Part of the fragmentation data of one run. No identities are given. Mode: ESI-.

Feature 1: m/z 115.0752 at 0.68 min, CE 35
#MZ|abundance
71.013|704
71.049|453
73.040|933
97.930|1603
99.921|431
115.075|10000

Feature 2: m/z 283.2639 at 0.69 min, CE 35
#MZ|abundance
283.264|10000

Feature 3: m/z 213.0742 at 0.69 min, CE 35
#MZ|abundance
63.961|934
64.969|2150
92.049|307
93.053|340
136.043|230
141.001|343
142.004|419
147.100|730
149.115|1180
213.078|10000

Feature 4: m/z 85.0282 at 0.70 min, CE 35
#MZ|abundance
68.955|10000
85.028|2548

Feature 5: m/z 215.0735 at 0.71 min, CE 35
#MZ|abundance
65.957|1045
66.965|2097
93.053|332
138.039|230
142.996|321
144.000|456
144.008|366
147.100|646
149.115|1396
215.074|10000

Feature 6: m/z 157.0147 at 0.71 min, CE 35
#MZ|abundance
65.013|294
74.993|455
78.972|381
79.980|641
90.970|2211
92.049|1469
93.053|6733
130.040|1067
134.972|204
157.015|10000

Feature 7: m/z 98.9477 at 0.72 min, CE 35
#MZ|abundance
60.006|58
82.953|209
98.948|10000

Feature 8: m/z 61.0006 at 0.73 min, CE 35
#MZ|abundance
60.992|10000

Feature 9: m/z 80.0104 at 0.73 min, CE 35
#MZ|abundance
50.921|5128
51.906|5151
56.060|4412
61.970|10000
63.961|8522
73.956|4783

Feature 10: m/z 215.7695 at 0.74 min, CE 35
#MZ|abundance
52.964|918
65.957|1073
66.965|2752
68.964|1559
68.969|1663
144.008|10000
145.001|1156
146.097|1018
150.119|1708
167.904|999

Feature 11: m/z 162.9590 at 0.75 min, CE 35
#MZ|abundance
56.995|10000
61.987|541
82.040|435
120.056|258
121.051|1735
122.966|4104
136.051|284
140.977|2686
162.959|1142

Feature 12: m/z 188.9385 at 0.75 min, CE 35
#MZ|abundance
56.995|8428
59.984|1409
82.953|3369
102.055|236
106.040|248
147.067|367
162.959|322
188.939|10000

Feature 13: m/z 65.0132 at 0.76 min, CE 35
#MZ|abundance
59.082|59
65.013|10000

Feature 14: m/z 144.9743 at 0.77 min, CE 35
#MZ|abundance
63.955|677
73.979|827
77.013|877
98.123|703
99.080|1124
100.925|908
118.040|10000
140.153|637

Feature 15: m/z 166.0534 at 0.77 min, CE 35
#MZ|abundance
79.956|4771
80.964|363
166.053|10000

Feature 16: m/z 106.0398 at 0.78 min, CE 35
#MZ|abundance
59.995|1021
64.018|1061
65.013|1511
79.029|77
106.040|10000

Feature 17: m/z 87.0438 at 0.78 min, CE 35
#MZ|abundance
67.080|304
67.085|266
67.959|283
69.098|317
87.044|10000

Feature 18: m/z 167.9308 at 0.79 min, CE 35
#MZ|abundance
61.987|7603
81.952|1996
81.960|250
82.953|10000
167.931|231

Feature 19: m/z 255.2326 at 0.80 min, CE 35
#MZ|abundance
255.233|10000

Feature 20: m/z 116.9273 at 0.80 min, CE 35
#MZ|abundance
73.028|82
90.009|66
99.925|2104
116.927|10000

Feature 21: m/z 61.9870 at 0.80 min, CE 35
#MZ|abundance
61.987|10000
61.995|1957

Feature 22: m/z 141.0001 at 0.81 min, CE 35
#MZ|abundance
63.961|3049
74.993|10000
93.033|638
141.001|2844

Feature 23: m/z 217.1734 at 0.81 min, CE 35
#MZ|abundance
69.008|10000
180.124|7148
192.837|7969

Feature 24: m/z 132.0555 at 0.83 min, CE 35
#MZ|abundance
65.013|1631
67.029|5903
77.013|1415
81.045|2028
81.874|778
91.029|7866
105.045|3052
105.048|747
116.838|740
132.056|10000

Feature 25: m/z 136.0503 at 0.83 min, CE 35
#MZ|abundance
63.961|4250
65.013|6367
66.027|4358
67.029|5479
68.885|4187
68.951|4177
72.059|4131
106.040|5913
118.040|7954
136.051|10000

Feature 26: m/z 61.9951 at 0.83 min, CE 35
#MZ|abundance
61.987|10000
61.995|2125

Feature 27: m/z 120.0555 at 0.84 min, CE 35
#MZ|abundance
61.987|564
64.055|197
65.013|396
79.029|439
83.108|210
93.033|301
120.056|10000

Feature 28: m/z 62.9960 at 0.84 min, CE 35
#MZ|abundance
60.992|51
62.996|10000

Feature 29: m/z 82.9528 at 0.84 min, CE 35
#MZ|abundance
66.958|506
82.953|10000

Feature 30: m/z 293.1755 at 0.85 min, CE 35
#MZ|abundance
61.987|764
71.013|759
79.956|438
146.965|437
192.115|576
218.072|405
220.146|4658
221.154|10000
236.105|8745
293.178|2903

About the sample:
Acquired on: Q Exactive
Study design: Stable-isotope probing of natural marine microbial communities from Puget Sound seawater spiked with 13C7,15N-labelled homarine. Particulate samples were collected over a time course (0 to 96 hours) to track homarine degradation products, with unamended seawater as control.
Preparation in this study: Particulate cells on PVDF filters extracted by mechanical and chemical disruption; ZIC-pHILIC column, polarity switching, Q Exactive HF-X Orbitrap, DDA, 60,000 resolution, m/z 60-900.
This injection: method: HILIC negative mode DDA; run type: pooled QC; material: Marine particulate matter
Project: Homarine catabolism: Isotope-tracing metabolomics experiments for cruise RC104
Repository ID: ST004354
